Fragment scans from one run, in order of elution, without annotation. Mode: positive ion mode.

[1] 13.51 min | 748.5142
118.0922 / 11; 157.0967 / 8; 172.1015 / 8; 184.0728 / 100; 185.0783 / 18; 186.1169 / 7; 206.0763 / 7; 215.1362 / 7; 306.1657 / 8; 308.2983 / 7; 309.1819 / 7; 361.2676 / 11; 373.2404 / 7; 374.2212 / 8; 385.2682 / 10; 387.2857 / 9; 484.3031 / 7; 505.9796 / 7; 513.3291 / 11; 524.4460 / 7; 569.0081 / 8; 575.3671 / 7; 577.3559 / 7; 577.5281 / 7; 605.5487 / 12; 606.3755 / 9; 610.5434 / 7; 692.4656 / 13; 704.6968 / 8; 715.9789 / 8; 718.6924 / 7; 726.1651 / 7; 726.8301 / 11

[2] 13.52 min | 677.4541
108.0818 / 6; 137.1049 / 9; 157.1190 / 6; 175.1271 / 7; 186.1196 / 10; 233.1790 / 7; 320.8523 / 5; 402.2669 / 6; 402.9018 / 5; 408.2566 / 6; 425.2713 / 5; 435.2823 / 6; 446.7169 / 8; 447.3026 / 12; 469.2891 / 5; 497.3230 / 6; 505.3372 / 6; 519.3356 / 5; 550.0182 / 5; 562.0083 / 5; 566.3099 / 5; 619.7491 / 7; 629.7727 / 5; 634.6667 / 6; 634.9576 / 5; 638.4176 / 6; 645.4063 / 6; 656.6591 / 6; 658.4300 / 5; 674.9559 / 6; 677.4567 / 100

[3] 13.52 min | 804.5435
124.9985 / 10; 184.0732 / 50; 185.0757 / 16; 233.1716 / 9; 244.1627 / 12; 282.1773 / 12; 311.8542 / 13; 318.1948 / 9; 350.8063 / 10; 353.1886 / 10; 375.7049 / 11; 382.2409 / 11; 384.2513 / 11; 395.7399 / 11; 407.1956 / 12; 409.2705 / 13; 414.9632 / 10; 465.2486 / 13; 491.3670 / 10; 498.3221 / 10; 509.3135 / 11; 533.3113 / 11; 622.4746 / 11; 629.7378 / 10; 634.9977 / 11; 671.4361 / 11; 696.4685 / 10; 761.0367 / 10; 775.0239 / 11; 776.1934 / 14; 782.1543 / 10; 788.2665 / 19; 792.5917 / 14; 800.5344 / 11; 801.5624 / 13; 804.5376 / 100

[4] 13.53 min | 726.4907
97.0642 / 8; 108.0818 / 8; 137.1096 / 7; 155.1868 / 6; 157.1225 / 10; 170.0710 / 6; 184.8905 / 13; 195.8080 / 7; 206.1535 / 6; 215.1625 / 10; 339.2888 / 11; 352.7477 / 6; 361.2762 / 9; 363.2864 / 11; 381.2504 / 7; 391.2354 / 9; 406.2725 / 7; 419.2677 / 7; 423.2585 / 7; 433.2542 / 7; 439.7866 / 7; 459.3016 / 7; 461.2715 / 8; 463.7781 / 8; 467.7942 / 8; 486.9170 / 7; 508.9699 / 6; 677.5333 / 6; 681.9386 / 8; 692.9487 / 7; 694.2066 / 7; 701.4619 / 6; 707.1555 / 7; 722.9613 / 7; 724.7604 / 7; 726.4838 / 100

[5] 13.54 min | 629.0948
99.0824 / 11; 108.0855 / 7; 195.7996 / 7; 215.1467 / 8; 225.1638 / 8; 244.1658 / 7; 292.1905 / 8; 313.2007 / 7; 331.2068 / 9; 335.1574 / 7; 342.7198 / 7; 347.2552 / 8; 349.2685 / 8; 365.0836 / 8; 372.2103 / 7; 375.2383 / 8; 389.2459 / 7; 445.2668 / 7; 447.2911 / 9; 460.3002 / 8; 466.2845 / 7; 467.3036 / 9; 488.6620 / 8; 489.4498 / 7; 513.3345 / 8; 532.8367 / 7; 546.3649 / 8; 587.1477 / 8; 609.6437 / 8; 609.8403 / 8; 627.4059 / 7; 629.0915 / 100

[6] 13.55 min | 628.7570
97.0662 / 11; 157.0992 / 11; 157.1211 / 19; 165.0935 / 13; 166.1308 / 11; 167.1508 / 11; 174.9591 / 11; 194.9736 / 11; 233.1078 / 13; 302.1983 / 12; 319.1683 / 11; 323.0628 / 11; 342.2042 / 11; 342.7088 / 11; 352.2168 / 11; 389.2519 / 24; 392.2787 / 12; 397.7332 / 11; 409.2746 / 11; 409.7538 / 12; 447.2956 / 15; 467.3123 / 14; 491.3125 / 13; 496.8223 / 11; 522.0059 / 11; 545.8627 / 14; 554.8785 / 12; 580.3486 / 15; 586.5210 / 11; 609.3984 / 15; 609.6733 / 11; 624.2361 / 12; 626.0723 / 11; 626.8046 / 11; 626.9092 / 14; 628.7551 / 100

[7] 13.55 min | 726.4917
108.0866 / 11; 117.0908 / 10; 197.1163 / 8; 200.1034 / 7; 215.1471 / 6; 229.1864 / 6; 243.9482 / 6; 252.1572 / 6; 252.8403 / 6; 301.1578 / 5; 307.1695 / 6; 309.3149 / 5; 313.1912 / 8; 339.2949 / 8; 361.2596 / 10; 377.2186 / 9; 401.2457 / 5; 432.2771 / 6; 432.7531 / 5; 467.3025 / 6; 468.3102 / 6; 507.2876 / 5; 512.3430 / 6; 525.3421 / 7; 540.3203 / 5; 582.3832 / 5; 589.5469 / 8; 679.4722 / 7; 682.4420 / 6; 682.7028 / 5; 684.4407 / 6; 715.4354 / 5; 721.8082 / 6; 726.4871 / 100

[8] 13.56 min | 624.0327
477.9889 / 5; 540.0066 / 12; 558.0162 / 6; 622.0288 / 100

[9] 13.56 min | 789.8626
124.9987 / 5; 144.0776 / 6; 184.0721 / 100; 184.1032 / 8; 185.0769 / 7; 186.0762 / 5; 605.5460 / 7; 610.5848 / 5; 751.5082 / 4; 786.5861 / 4; 788.0110 / 5; 788.2561 / 6; 789.8620 / 59

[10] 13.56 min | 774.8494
108.0860 / 16; 117.0893 / 16; 133.0846 / 17; 157.0992 / 10; 157.1228 / 14; 175.1367 / 12; 184.0726 / 51; 195.0068 / 12; 201.1295 / 10; 215.1304 / 9; 236.1594 / 9; 263.1667 / 9; 267.1774 / 10; 333.1892 / 11; 339.6980 / 9; 340.2851 / 14; 359.2093 / 9; 419.2596 / 14; 425.2467 / 10; 432.7663 / 8; 447.2995 / 11; 469.8109 / 9; 476.2952 / 9; 482.3162 / 8; 569.8534 / 9; 650.4266 / 9; 700.9612 / 11; 707.9603 / 11; 709.9421 / 9; 741.1941 / 9; 753.4408 / 9; 764.4446 / 10; 771.5175 / 14; 772.0239 / 9; 774.8480 / 100

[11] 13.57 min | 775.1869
117.0906 / 9; 166.0846 / 6; 175.1294 / 7; 184.0733 / 39; 188.1015 / 6; 233.1685 / 8; 243.1561 / 6; 282.1874 / 6; 323.6855 / 5; 379.3321 / 7; 385.2740 / 9; 439.7740 / 5; 480.6529 / 6; 496.3338 / 6; 529.3432 / 6; 537.3267 / 6; 546.3696 / 6; 579.0117 / 5; 690.4834 / 5; 695.4474 / 10; 708.3734 / 6; 717.4388 / 5; 727.1682 / 6; 729.4830 / 5; 754.0145 / 5; 755.5280 / 6; 756.4866 / 5; 769.8190 / 5; 771.8758 / 6; 775.1869 / 100

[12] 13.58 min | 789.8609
133.0846 / 5; 144.0762 / 6; 157.1241 / 5; 184.0726 / 100; 186.0798 / 12; 253.2962 / 5; 266.2706 / 5; 267.2653 / 6; 284.8106 / 7; 319.2963 / 5; 330.0181 / 5; 395.2208 / 5; 416.9521 / 5; 437.2859 / 6; 461.3084 / 6; 526.8415 / 5; 565.3537 / 6; 583.9067 / 5; 605.5354 / 6; 606.5428 / 7; 621.4177 / 7; 628.5847 / 6; 649.5068 / 5; 651.5349 / 6; 693.2212 / 5; 698.7556 / 5; 735.4834 / 5; 737.4656 / 5; 758.4805 / 5; 777.7689 / 5; 778.3185 / 6; 783.5186 / 5; 785.5309 / 5; 786.5947 / 6; 788.2706 / 8; 789.8605 / 80

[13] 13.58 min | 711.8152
117.0900 / 8; 157.1167 / 7; 159.0183 / 8; 195.8024 / 7; 259.1386 / 7; 310.1765 / 7; 331.2050 / 7; 373.2055 / 8; 374.7103 / 7; 429.2823 / 11; 438.7688 / 7; 461.2971 / 7; 491.2788 / 7; 501.3032 / 7; 505.3144 / 9; 520.3430 / 8; 524.3502 / 7; 549.3370 / 8; 579.3914 / 9; 657.7612 / 7; 663.4288 / 10; 667.6904 / 7; 671.4395 / 10; 671.5942 / 7; 672.2339 / 7; 675.4306 / 7; 678.4091 / 8; 684.6803 / 9; 693.4413 / 7; 695.4521 / 7; 703.8358 / 7; 706.4624 / 10; 706.5153 / 8; 708.1518 / 7; 708.7094 / 9; 711.8123 / 100

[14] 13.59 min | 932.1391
115.0709 / 6; 117.0919 / 6; 157.1167 / 5; 195.1485 / 5; 206.1306 / 6; 229.0809 / 6; 231.1580 / 5; 233.1807 / 6; 235.1511 / 8; 265.7512 / 5; 292.2075 / 5; 301.2096 / 7; 389.2667 / 9; 402.7381 / 6; 447.2976 / 10; 495.5316 / 6; 502.9221 / 6; 518.3745 / 5; 597.7272 / 6; 602.8911 / 6; 622.4225 / 9; 679.4799 / 7; 681.5125 / 6; 724.4819 / 6; 737.5137 / 7; 740.6686 / 9; 755.9941 / 7; 764.5106 / 5; 789.8766 / 7; 795.5573 / 6; 831.0523 / 6; 880.8893 / 7; 895.5932 / 5; 902.2643 / 7; 930.6102 / 8; 932.1391 / 100

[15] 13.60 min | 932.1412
150.0581 / 4; 215.1468 / 4; 231.8423 / 4; 243.8424 / 3; 264.1767 / 4; 273.1870 / 4; 345.8698 / 4; 361.2153 / 4; 454.7830 / 5; 486.2189 / 4; 545.6580 / 4; 563.3749 / 5; 564.3813 / 4; 565.3536 / 4; 628.5446 / 4; 635.8756 / 5; 654.2134 / 4; 677.8074 / 5; 679.3839 / 4; 686.7335 / 4; 698.4447 / 4; 726.1594 / 5; 737.4883 / 4; 739.4882 / 4; 775.4930 / 3; 793.6733 / 3; 795.5486 / 5; 826.2055 / 4; 838.8905 / 4; 846.7946 / 4; 853.6016 / 4; 874.7391 / 4; 908.9480 / 4; 930.4037 / 4; 930.6174 / 5; 932.1439 / 100

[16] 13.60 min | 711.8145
108.0839 / 9; 119.0848 / 7; 166.1231 / 6; 224.1644 / 6; 231.1489 / 6; 233.8163 / 6; 291.2047 / 6; 305.1010 / 6; 308.2237 / 6; 365.1066 / 8; 367.2507 / 7; 402.2628 / 11; 438.2756 / 6; 447.2903 / 8; 465.9622 / 6; 475.3183 / 7; 511.8520 / 6; 525.3851 / 7; 533.8445 / 6; 563.3649 / 6; 564.3777 / 5; 565.3723 / 7; 574.8336 / 6; 592.0429 / 6; 663.0802 / 6; 671.1763 / 6; 671.6868 / 6; 673.4263 / 6; 677.4244 / 6; 692.7983 / 8; 693.4749 / 6; 707.9283 / 6; 708.1984 / 7; 711.8091 / 100

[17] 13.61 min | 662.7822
143.0927 / 9; 162.9067 / 9; 175.1311 / 16; 184.0728 / 9; 195.1514 / 9; 286.8097 / 9; 315.8737 / 10; 339.1992 / 11; 346.8069 / 9; 389.2508 / 12; 403.2414 / 10; 410.2578 / 9; 413.2662 / 11; 426.2445 / 10; 430.2633 / 9; 447.2837 / 9; 474.3122 / 9; 511.3478 / 9; 547.3282 / 9; 623.6594 / 10; 628.0956 / 10; 640.3953 / 9; 645.3911 / 9; 645.9625 / 10; 659.9669 / 9; 660.1904 / 22; 660.4351 / 20; 660.6799 / 16; 660.7827 / 11; 660.9283 / 16; 662.7771 / 100

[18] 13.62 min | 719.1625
157.0992 / 22; 184.0729 / 100; 188.1124 / 15; 288.2778 / 12; 302.2121 / 13; 330.2024 / 13; 366.2328 / 12; 380.2482 / 12; 380.7400 / 12; 396.7217 / 12; 399.2349 / 12; 409.2690 / 20; 424.2735 / 12; 438.2834 / 17; 440.2698 / 12; 467.2834 / 28; 467.3116 / 14; 524.8530 / 14; 526.8389 / 16; 540.3387 / 13; 555.3447 / 19; 577.5083 / 31; 579.5198 / 16; 582.0469 / 12; 621.4227 / 16; 629.8776 / 12; 643.4258 / 16; 659.1348 / 12; 662.7737 / 28; 663.1058 / 18; 663.1520 / 15; 695.4319 / 12; 715.1966 / 13; 716.9109 / 12; 717.1477 / 13; 717.4897 / 13

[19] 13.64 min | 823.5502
165.1063 / 14; 184.0740 / 19; 185.0703 / 15; 186.1250 / 15; 191.1297 / 15; 195.1460 / 14; 233.1169 / 15; 233.9106 / 15; 241.0782 / 14; 300.7884 / 14; 319.1754 / 13; 362.2790 / 13; 373.7324 / 15; 381.2338 / 15; 389.3361 / 13; 437.2485 / 14; 440.7679 / 14; 489.9827 / 14; 492.3159 / 15; 533.3435 / 14; 552.9252 / 14; 557.3376 / 14; 570.8763 / 14; 611.3776 / 14; 631.3820 / 17; 682.2141 / 17; 683.5923 / 20; 689.6573 / 14; 707.4572 / 16; 740.8256 / 15; 774.8447 / 18; 781.0303 / 18; 781.2306 / 14; 804.5365 / 15; 816.8562 / 14; 823.5490 / 100

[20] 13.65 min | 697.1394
94.0719 / 9; 107.9656 / 8; 108.0858 / 8; 115.0751 / 14; 133.0869 / 15; 157.1216 / 11; 166.0897 / 9; 166.1230 / 9; 196.9793 / 8; 203.7657 / 9; 223.1494 / 8; 331.2773 / 9; 365.0983 / 10; 366.2254 / 9; 371.2509 / 10; 389.2478 / 8; 400.0902 / 8; 447.8827 / 8; 463.2818 / 11; 466.2930 / 10; 477.2902 / 9; 497.8378 / 8; 527.1583 / 9; 532.3143 / 9; 543.3405 / 9; 582.6760 / 10; 619.4071 / 12; 623.9078 / 9; 660.1622 / 9; 679.4620 / 10; 682.1840 / 8; 682.4582 / 9; 688.4242 / 10; 693.6774 / 10; 694.1487 / 8; 697.1371 / 100

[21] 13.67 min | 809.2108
92.8694 / 8; 175.1331 / 11; 184.0716 / 80; 209.1273 / 8; 257.0698 / 8; 273.2130 / 8; 322.7086 / 8; 330.2928 / 8; 342.2409 / 11; 345.2154 / 8; 351.2052 / 9; 361.2152 / 8; 381.2365 / 8; 432.2563 / 8; 440.7758 / 8; 461.2655 / 9; 484.7366 / 8; 523.3041 / 12; 534.3593 / 8; 562.3573 / 8; 571.3606 / 9; 578.3508 / 8; 636.1766 / 9; 639.3883 / 9; 701.2033 / 9; 705.9861 / 9; 730.7250 / 8; 756.1908 / 9; 760.1693 / 15; 766.4982 / 10; 789.5226 / 8; 795.5413 / 19; 806.5425 / 15; 807.0521 / 53; 807.1921 / 9; 809.2106 / 100

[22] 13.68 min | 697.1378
116.0807 / 6; 117.0902 / 5; 147.1056 / 6; 175.1317 / 7; 186.1194 / 5; 314.1708 / 6; 335.2009 / 6; 351.7162 / 5; 365.1029 / 10; 372.9322 / 6; 410.2520 / 6; 418.2817 / 5; 424.2602 / 5; 438.2911 / 6; 447.2933 / 8; 478.2933 / 6; 526.3396 / 7; 556.3275 / 5; 563.3572 / 5; 564.3755 / 5; 582.8952 / 6; 586.6169 / 6; 605.3707 / 5; 621.4183 / 5; 643.4128 / 6; 656.4597 / 6; 659.9471 / 5; 663.1053 / 5; 679.9438 / 5; 681.4496 / 5; 689.7352 / 5; 693.7316 / 5; 695.3234 / 5; 695.4623 / 12; 697.1357 / 100

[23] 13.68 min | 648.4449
108.0868 / 9; 115.0751 / 13; 117.0888 / 14; 156.9544 / 11; 174.0703 / 9; 175.1321 / 17; 190.9037 / 10; 191.8998 / 9; 195.1456 / 9; 233.1724 / 13; 309.1711 / 8; 364.2103 / 9; 365.0947 / 13; 447.2855 / 19; 448.2908 / 9; 462.2874 / 8; 487.3311 / 8; 549.3645 / 8; 561.3544 / 10; 614.4340 / 9; 617.9910 / 10; 628.3995 / 10; 628.7737 / 13; 645.0317 / 12; 645.4217 / 12; 645.6428 / 9; 645.7698 / 8; 645.9247 / 27; 648.4379 / 100

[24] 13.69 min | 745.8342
115.0743 / 7; 117.0915 / 10; 137.1094 / 6; 184.0727 / 41; 185.0756 / 8; 233.1710 / 8; 235.1540 / 6; 295.2019 / 6; 339.2943 / 8; 389.2386 / 7; 400.2573 / 6; 440.2538 / 6; 454.9652 / 5; 460.3083 / 7; 466.2756 / 6; 466.9333 / 6; 474.7671 / 6; 475.2919 / 10; 490.9652 / 6; 505.3361 / 7; 526.8231 / 6; 603.5345 / 25; 604.5355 / 12; 605.5475 / 11; 623.6589 / 6; 638.4135 / 6; 684.1330 / 6; 707.7108 / 5; 708.2032 / 6; 727.1138 / 6; 733.7081 / 6; 734.7112 / 7; 743.9897 / 11; 744.2478 / 9; 745.8347 / 100

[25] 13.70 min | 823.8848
100.0674 / 9; 107.9721 / 7; 133.0845 / 9; 135.0062 / 7; 179.0418 / 7; 187.1445 / 7; 215.1389 / 7; 267.0569 / 7; 324.1688 / 8; 368.2084 / 8; 381.2257 / 7; 382.2172 / 12; 402.2626 / 7; 438.2850 / 7; 476.3121 / 7; 511.8426 / 7; 540.8519 / 7; 545.3536 / 11; 577.0159 / 7; 577.8959 / 7; 615.3618 / 7; 643.4363 / 8; 643.9353 / 7; 671.2013 / 9; 685.4037 / 8; 696.7253 / 7; 713.1693 / 7; 719.2037 / 8; 730.4180 / 7; 743.9647 / 8; 760.5146 / 19; 780.7238 / 8; 786.4453 / 8; 794.1887 / 7; 819.6964 / 7; 823.8823 / 100

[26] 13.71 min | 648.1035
99.0824 / 4; 115.0775 / 6; 166.1257 / 8; 186.1141 / 4; 255.1588 / 6; 264.2624 / 7; 273.2262 / 6; 329.1761 / 6; 342.7750 / 5; 350.1691 / 5; 389.2494 / 9; 407.2517 / 5; 409.2684 / 8; 438.2997 / 9; 447.2880 / 6; 503.3263 / 7; 503.9668 / 5; 550.5549 / 5; 563.3821 / 6; 581.3268 / 5; 621.4172 / 5; 624.0122 / 5; 628.7531 / 5; 629.0880 / 8; 634.4109 / 5; 643.7134 / 5; 645.4243 / 5; 648.1066 / 100

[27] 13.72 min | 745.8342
157.1199 / 9; 166.8138 / 7; 184.0726 / 56; 184.8862 / 9; 336.1929 / 6; 417.2690 / 6; 419.2582 / 7; 427.2271 / 6; 434.7176 / 6; 436.2834 / 6; 447.2927 / 6; 449.2737 / 6; 453.7861 / 7; 462.2663 / 6; 467.2949 / 7; 505.3395 / 6; 518.8593 / 6; 603.5339 / 15; 604.5355 / 10; 605.5422 / 6; 661.4821 / 6; 663.1211 / 7; 685.9826 / 6; 696.8308 / 7; 697.1546 / 6; 741.0185 / 6; 743.1348 / 7; 743.9879 / 16; 744.2377 / 13; 745.8367 / 100

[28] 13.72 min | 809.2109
132.9836 / 6; 133.1007 / 6; 147.9881 / 6; 184.0719 / 39; 260.2418 / 9; 288.0615 / 6; 292.1700 / 7; 306.8939 / 7; 359.9606 / 7; 366.1226 / 6; 377.2146 / 11; 386.7716 / 7; 388.7625 / 7; 406.1360 / 7; 418.2697 / 6; 468.8062 / 7; 496.3292 / 7; 518.3472 / 7; 534.5483 / 7; 607.3607 / 6; 626.5752 / 8; 683.4412 / 6; 746.8270 / 6; 750.1282 / 7; 766.7572 / 7; 767.7661 / 7; 774.4919 / 7; 781.0135 / 7; 791.7625 / 11; 794.3237 / 7; 796.8498 / 7; 806.5524 / 9; 806.5758 / 10; 807.0442 / 10; 807.5272 / 16; 809.2064 / 100

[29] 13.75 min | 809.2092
108.0839 / 6; 117.0922 / 9; 120.9665 / 6; 157.1031 / 6; 184.0739 / 29; 186.0707 / 7; 186.1220 / 6; 233.1716 / 12; 252.1540 / 6; 308.8180 / 6; 321.1768 / 6; 322.1905 / 6; 338.2030 / 6; 389.2611 / 6; 390.2552 / 6; 417.3383 / 6; 446.7085 / 6; 468.3065 / 7; 526.8551 / 7; 533.3297 / 6; 547.6497 / 6; 563.3585 / 8; 581.3750 / 8; 618.8923 / 6; 627.5338 / 8; 641.9425 / 6; 648.4232 / 6; 682.7911 / 7; 748.6465 / 6; 751.5264 / 7; 756.1473 / 6; 791.7570 / 6; 806.5427 / 11; 807.0576 / 11; 807.5749 / 8; 809.2049 / 100

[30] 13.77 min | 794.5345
117.0882 / 4; 144.0728 / 4; 146.0960 / 4; 175.1313 / 5; 179.1191 / 5; 184.0722 / 6; 215.1420 / 4; 273.1801 / 5; 342.2100 / 5; 365.1036 / 7; 406.3081 / 4; 446.7841 / 4; 456.2993 / 4; 467.3156 / 9; 504.6506 / 4; 511.3270 / 4; 545.3593 / 4; 606.3998 / 4; 670.9494 / 4; 700.9715 / 4; 733.2288 / 4; 745.5023 / 4; 745.8458 / 8; 751.2297 / 4; 751.7295 / 5; 755.5078 / 4; 755.7585 / 4; 766.2778 / 4; 777.5189 / 4; 781.2860 / 4; 781.5339 / 4; 791.5405 / 7; 791.7790 / 4; 791.9940 / 4; 792.5112 / 4; 794.5328 / 100

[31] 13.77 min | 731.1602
176.1354 / 10; 184.0718 / 24; 188.1014 / 14; 195.1485 / 6; 206.1374 / 8; 255.1588 / 6; 291.2081 / 6; 310.6708 / 6; 347.2346 / 7; 365.1114 / 11; 388.7390 / 6; 390.2787 / 8; 419.2532 / 6; 447.2824 / 6; 461.9283 / 6; 483.3005 / 7; 490.3332 / 6; 560.5169 / 6; 621.4213 / 7; 663.9260 / 6; 670.1918 / 8; 678.1403 / 7; 679.4521 / 10; 707.3670 / 6; 711.4500 / 9; 727.4540 / 10; 728.0054 / 6; 731.1614 / 100

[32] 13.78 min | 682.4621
108.0869 / 7; 115.0728 / 7; 166.1248 / 4; 173.1116 / 4; 215.1397 / 7; 313.1908 / 8; 328.2091 / 5; 397.9176 / 4; 407.2477 / 6; 410.2534 / 5; 466.3016 / 4; 475.3081 / 4; 489.9870 / 5; 490.6524 / 5; 556.8490 / 4; 564.8757 / 5; 591.4764 / 4; 604.8864 / 5; 649.8530 / 5; 663.1187 / 7; 664.1260 / 4; 669.4913 / 4; 679.7781 / 4; 682.4585 / 100

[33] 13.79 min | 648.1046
117.0910 / 2; 236.9291 / 2; 274.1909 / 2; 365.0975 / 2; 389.2513 / 3; 400.2472 / 3; 409.2629 / 4; 410.8624 / 2; 447.2951 / 4; 505.3323 / 4; 516.8350 / 3; 525.3463 / 2; 607.3952 / 2; 620.4033 / 2; 621.4184 / 3; 638.7847 / 2; 642.7747 / 2; 643.1078 / 2; 648.1014 / 100

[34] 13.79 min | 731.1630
166.0590 / 4; 175.1290 / 5; 176.7908 / 3; 184.0738 / 12; 195.1477 / 4; 234.1725 / 5; 380.2435 / 4; 387.9076 / 4; 402.2504 / 3; 409.7740 / 3; 447.2967 / 4; 475.7957 / 3; 475.8240 / 3; 612.6991 / 4; 634.2707 / 4; 651.3963 / 4; 656.4296 / 3; 685.9664 / 3; 686.4467 / 4; 693.4536 / 4; 711.4669 / 4; 711.7868 / 3; 731.1573 / 100

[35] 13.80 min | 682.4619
117.0874 / 5; 137.1151 / 4; 184.8889 / 5; 233.1763 / 5; 264.2770 / 4; 342.7087 / 4; 396.7455 / 5; 402.2389 / 4; 402.2748 / 6; 402.7660 / 4; 431.2680 / 4; 438.2895 / 6; 445.2776 / 4; 447.2863 / 4; 519.8436 / 4; 526.3391 / 6; 528.6720 / 6; 546.8535 / 4; 548.3693 / 4; 564.3792 / 4; 583.3825 / 4; 621.3979 / 4; 622.4473 / 4; 623.6644 / 4; 633.5842 / 4; 638.4075 / 4; 656.4398 / 5; 663.0751 / 4; 664.4288 / 4; 665.4038 / 4; 679.4671 / 4; 682.4598 / 100

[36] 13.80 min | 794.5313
117.0894 / 6; 157.1219 / 7; 175.1303 / 6; 184.0734 / 8; 329.1997 / 6; 352.2803 / 5; 358.7081 / 4; 363.9021 / 4; 365.1000 / 7; 377.2200 / 4; 438.2892 / 5; 475.2793 / 5; 537.3312 / 4; 547.3821 / 4; 547.8452 / 5; 548.3205 / 4; 584.9025 / 4; 621.4219 / 5; 622.4473 / 4; 679.6744 / 4; 694.9724 / 4; 703.5137 / 4; 706.4623 / 4; 740.1649 / 4; 741.1561 / 7; 745.7958 / 5; 755.2117 / 4; 755.4924 / 5; 765.8373 / 4; 790.7549 / 4; 791.5106 / 5; 791.7596 / 4; 792.0158 / 5; 792.4926 / 6; 792.8605 / 5; 794.5347 / 100

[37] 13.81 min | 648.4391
264.2695 / 3; 339.1735 / 2; 365.1035 / 2; 371.2481 / 4; 380.7422 / 3; 389.2529 / 5; 409.2781 / 4; 438.2983 / 3; 439.8071 / 2; 447.3023 / 4; 453.2817 / 2; 467.2923 / 4; 468.3108 / 3; 496.3306 / 3; 505.3382 / 3; 525.3419 / 3; 540.8615 / 2; 563.3741 / 4; 569.3593 / 2; 621.4101 / 4; 643.0875 / 2; 644.9107 / 2; 646.4059 / 3; 646.6697 / 2; 648.4388 / 100

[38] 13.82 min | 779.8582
103.0720 / 4; 137.1142 / 4; 166.1256 / 4; 175.1313 / 6; 184.0708 / 6; 186.1223 / 7; 215.1527 / 4; 233.1727 / 4; 293.2119 / 4; 388.2863 / 4; 421.2341 / 4; 435.2489 / 4; 453.2747 / 4; 467.8285 / 4; 472.1647 / 4; 477.2954 / 5; 489.7932 / 3; 507.3322 / 4; 555.3730 / 3; 577.4083 / 4; 592.3867 / 4; 621.4102 / 4; 623.9128 / 4; 662.7726 / 4; 693.8709 / 4; 730.8521 / 5; 746.0294 / 4; 755.5069 / 4; 760.1639 / 8; 772.6486 / 4; 774.9683 / 4; 775.8615 / 4; 778.0074 / 5; 779.8572 / 100

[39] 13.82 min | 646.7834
133.0823 / 56; 203.0476 / 52; 365.1083 / 52; 380.2490 / 70; 389.2511 / 97; 429.2688 / 52; 437.9561 / 55; 438.2813 / 54; 445.2247 / 58; 446.2739 / 52; 467.8138 / 61; 505.3201 / 65; 525.3460 / 80; 525.8301 / 57; 564.3687 / 57; 621.4066 / 100; 643.4026 / 72; 643.7568 / 79; 644.1007 / 85

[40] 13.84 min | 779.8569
107.9680 / 4; 117.0914 / 4; 133.0845 / 6; 184.0720 / 13; 195.1512 / 4; 215.1469 / 4; 224.1405 / 4; 248.1155 / 4; 291.2080 / 5; 301.8661 / 4; 336.2001 / 5; 348.1905 / 4; 380.2433 / 7; 422.4112 / 4; 445.2792 / 5; 446.2984 / 5; 447.2903 / 4; 452.2864 / 4; 460.2877 / 6; 516.6312 / 4; 519.8298 / 5; 525.3804 / 5; 587.4271 / 4; 637.5585 / 5; 663.1107 / 4; 664.9313 / 4; 670.9544 / 6; 672.9354 / 4; 709.4751 / 5; 726.4729 / 4; 738.0003 / 4; 776.5412 / 4; 777.0082 / 4; 777.5097 / 5; 779.8525 / 100

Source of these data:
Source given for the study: Mus musculus
Mass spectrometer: maXis
Preparation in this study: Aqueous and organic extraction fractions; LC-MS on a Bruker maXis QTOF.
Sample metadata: extract: aqueous; material: chow diet
Data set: Mouse dataset
Tags: Mouse
Repository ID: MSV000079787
